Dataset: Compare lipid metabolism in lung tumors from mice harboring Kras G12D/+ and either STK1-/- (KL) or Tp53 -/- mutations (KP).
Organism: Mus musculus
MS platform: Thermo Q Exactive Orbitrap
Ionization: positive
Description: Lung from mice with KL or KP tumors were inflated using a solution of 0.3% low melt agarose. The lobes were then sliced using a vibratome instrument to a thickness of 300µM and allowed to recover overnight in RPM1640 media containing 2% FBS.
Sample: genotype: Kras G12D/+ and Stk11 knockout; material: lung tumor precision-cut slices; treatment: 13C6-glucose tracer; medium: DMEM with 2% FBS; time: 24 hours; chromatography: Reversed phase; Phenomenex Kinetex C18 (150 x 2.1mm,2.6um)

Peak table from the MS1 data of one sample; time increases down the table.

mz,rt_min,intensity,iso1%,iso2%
523.508,13.95,1.1e6,-,-
561.524,13.96,7.2e6,43,-
880.796,13.96,2.1e6,-,-
654.648,13.96,1.6e6,54,60
653.645,13.96,1.5e6,-,-
658.662,13.96,1.3e6,52,-
662.675,13.96,1.2e6,-,-
616.602,13.97,4.3e6,48,16
905.790,13.97,1.8e6,-,-
670.610,13.98,2.2e6,50,20
599.503,13.98,1.4e6,49,-
888.822,13.98,1.1e6,-,-
1735.472,13.98,9.6e5,71,-
634.613,13.99,5.0e6,42,13
776.652,13.99,4.2e6,58,17
652.642,13.99,3.5e6,-,-
893.699,13.99,3.5e6,-,-
884.808,13.99,2.9e6,-,-
830.663,13.99,2.7e6,-,-
728.633,13.99,1.7e6,57,-
660.669,13.99,1.3e6,58,-
939.854,13.99,1.3e6,-,-
692.654,13.99,1.0e6,67,-
664.682,13.99,1.0e6,-,-
581.542,13.99,8.4e5,-,-
885.812,14.00,3.6e6,65,94
800.653,14.00,2.0e6,61,-
671.561,14.00,1.3e6,-,-
688.587,14.01,7.5e6,38,13
794.686,14.01,5.1e6,54,17
834.679,14.01,4.5e6,61,15
691.597,14.01,1.8e6,47,-
917.802,14.01,1.6e6,49,31
914.792,14.01,1.6e6,64,45
1730.517,14.01,1.1e6,83,-
818.812,14.01,7.7e5,-,-
800.707,14.02,4.0e6,38,19
834.789,14.02,3.3e6,54,-
840.699,14.02,3.2e6,40,-
881.800,14.02,2.4e6,-,-
882.741,14.02,2.1e6,-,-
855.742,14.02,1.8e6,-,-
831.666,14.02,1.5e6,41,48
803.762,14.02,1.4e6,-,-
971.788,14.02,1.3e6,-,-
893.867,14.02,1.3e6,-,-
886.783,14.02,1.2e6,-,-
892.863,14.02,8.4e5,-,-
1733.527,14.02,7.5e5,-,-
632.634,14.02,1.7e6,60,-
805.770,14.02,1.6e6,-,-
760.621,14.02,1.5e6,63,-
813.795,14.02,1.4e6,54,-
889.824,14.02,1.4e6,51,-
856.678,14.02,1.2e6,54,-
906.792,14.02,1.1e6,39,-
821.821,14.02,1.0e6,66,103
672.563,14.02,7.5e5,-,-
651.532,14.03,6.6e6,48,11
611.539,14.03,4.0e6,43,-
921.705,14.03,8.9e5,-,-
602.512,14.03,8.9e5,-,-
667.505,14.03,7.6e5,-,-
918.693,14.04,2.4e6,72,25
817.808,14.04,1.0e6,-,-
658.574,14.04,9.8e5,-,-
667.597,14.04,8.7e5,-,-
898.714,14.04,7.4e5,-,-
803.700,14.05,7.1e6,51,20
773.653,14.05,3.5e6,49,17
660.628,14.05,9.1e5,-,-
802.669,14.06,5.8e6,46,13
809.783,14.06,2.4e6,53,67
970.785,14.06,1.6e6,-,-
614.576,14.06,7.9e5,-,-
681.618,14.07,5.8e6,53,9
807.776,14.07,1.8e6,-,-
636.558,14.07,9.8e5,-,-
626.571,14.07,9.2e5,-,-
806.772,14.08,1.6e6,-,-
683.583,14.08,7.5e5,-,-
833.758,14.09,2.0e6,-,-
606.554,14.09,1.1e6,-,-
826.736,14.09,9.9e5,-,-
829.744,14.09,2.3e6,-,-
827.739,14.09,1.8e6,73,-
804.765,14.09,1.1e6,-,-
808.780,14.09,1.1e6,-,-
831.752,14.11,2.8e6,46,-
853.655,14.11,2.5e6,50,-
825.733,14.11,1.6e6,-,-
622.577,14.11,1.5e6,-,-
1068.646,14.11,7.4e5,-,-
821.718,14.12,6.9e6,42,37
684.649,14.12,1.4e6,43,-
830.750,14.12,1.4e6,-,-
835.174,14.12,7.9e5,-,-
819.814,14.13,1.0e6,-,-
839.687,14.16,4.7e6,-,-
894.698,14.16,2.7e6,50,-
796.739,14.16,7.6e6,52,30
636.628,14.17,9.9e5,44,-
881.681,14.17,8.6e5,-,-
626.626,14.18,2.3e6,29,29
644.594,14.18,1.8e6,58,-
608.615,14.18,1.7e6,56,-
1067.643,14.18,9.3e5,-,-
817.808,14.18,8.6e5,-,-
890.858,14.19,1.1e6,-,-
1004.789,14.19,9.9e5,-,-
933.847,14.20,1.6e6,-,-
658.576,14.21,1.4e6,47,-
880.678,14.21,1.1e6,-,-
895.873,14.21,9.3e5,-,-
640.673,14.21,7.6e5,-,-
664.587,14.22,7.3e6,35,9
931.842,14.22,4.9e6,-,-
928.832,14.22,4.8e6,-,-
647.561,14.22,1.3e6,-,-
558.545,14.22,1.1e6,-,-
886.861,14.22,8.7e5,-,-
580.602,14.22,8.1e5,-,-
538.527,14.23,7.6e6,-,-
889.854,14.23,9.0e5,-,-
877.689,14.23,7.4e5,-,-
636.656,14.23,1.5e6,-,-
951.742,14.23,9.1e5,-,-
906.259,14.24,5.9e6,91,70
828.683,14.24,2.0e6,-,-
654.666,14.24,2.0e6,-,-
677.654,14.24,1.7e6,40,-
883.833,14.25,7.6e6,-,-
821.673,14.25,1.9e6,61,54
876.684,14.25,1.1e6,-,-
818.663,14.26,6.5e6,49,22
570.545,14.26,5.7e6,45,7
553.519,14.26,4.2e6,35,-
856.678,14.26,2.3e6,53,26
612.608,14.26,2.0e6,59,-
707.677,14.26,1.7e6,49,-
891.859,14.26,1.3e6,-,-
660.669,14.26,7.8e5,56,-
622.577,14.27,3.6e6,38,-
1296.251,14.27,3.1e6,84,53
932.844,14.27,2.4e6,-,-
910.814,14.27,2.1e6,-,-
686.584,14.27,1.4e6,68,-
829.686,14.27,1.3e6,32,-
662.676,14.27,8.0e5,-,-
1004.844,14.27,7.4e5,71,-
1318.233,14.28,2.6e6,124,58
1578.374,14.28,9.5e5,-,-
1003.843,14.29,1.2e6,-,-
1000.811,14.29,9.4e5,-,-
810.638,14.29,8.8e5,-,-
1030.804,14.29,8.3e5,78,-
1576.366,14.29,8.2e5,61,-
1001.838,14.29,7.5e5,-,-
824.745,14.31,9.3e5,-,-
652.659,14.31,8.4e5,-,-
624.556,14.31,8.2e5,53,-
930.751,14.32,6.4e6,-,-
927.741,14.32,5.5e6,60,24
820.733,14.32,4.8e6,47,20
884.836,14.32,2.3e6,45,-
672.577,14.32,2.3e6,-,-
883.773,14.32,1.1e6,-,-
714.603,14.32,8.5e5,64,-
802.632,14.33,5.9e6,54,-
622.537,14.33,2.0e6,38,-
814.713,14.33,2.0e6,-,-
932.806,14.33,2.0e6,73,26
946.726,14.33,1.9e6,-,-
600.555,14.33,1.5e6,-,-
853.687,14.33,1.3e6,-,-
954.751,14.33,1.3e6,86,-
718.538,14.33,9.4e5,-,-
894.870,14.33,9.3e5,-,-
940.773,14.33,9.0e5,55,-
619.527,14.34,2.0e6,42,-
669.628,14.34,1.5e6,-,-
590.571,14.34,1.0e6,49,-
597.545,14.34,1.0e6,42,-
625.609,14.34,8.0e5,-,-
671.574,14.35,4.7e6,-,-
931.754,14.35,3.9e6,38,-
596.591,14.35,1.6e6,29,-
845.726,14.35,1.5e6,39,43
592.578,14.35,1.4e6,49,-
594.585,14.35,1.4e6,49,-
1315.203,14.35,1.1e6,-,-
627.615,14.35,8.6e5,65,-
1000.835,14.35,7.9e5,-,-
967.817,14.35,7.4e5,65,-
863.697,14.36,3.0e6,58,-
673.595,14.36,2.1e6,30,-
629.622,14.36,1.1e6,-,-
598.598,14.36,7.9e5,-,-
913.762,14.36,7.9e5,68,-
828.648,14.36,3.2e6,51,-
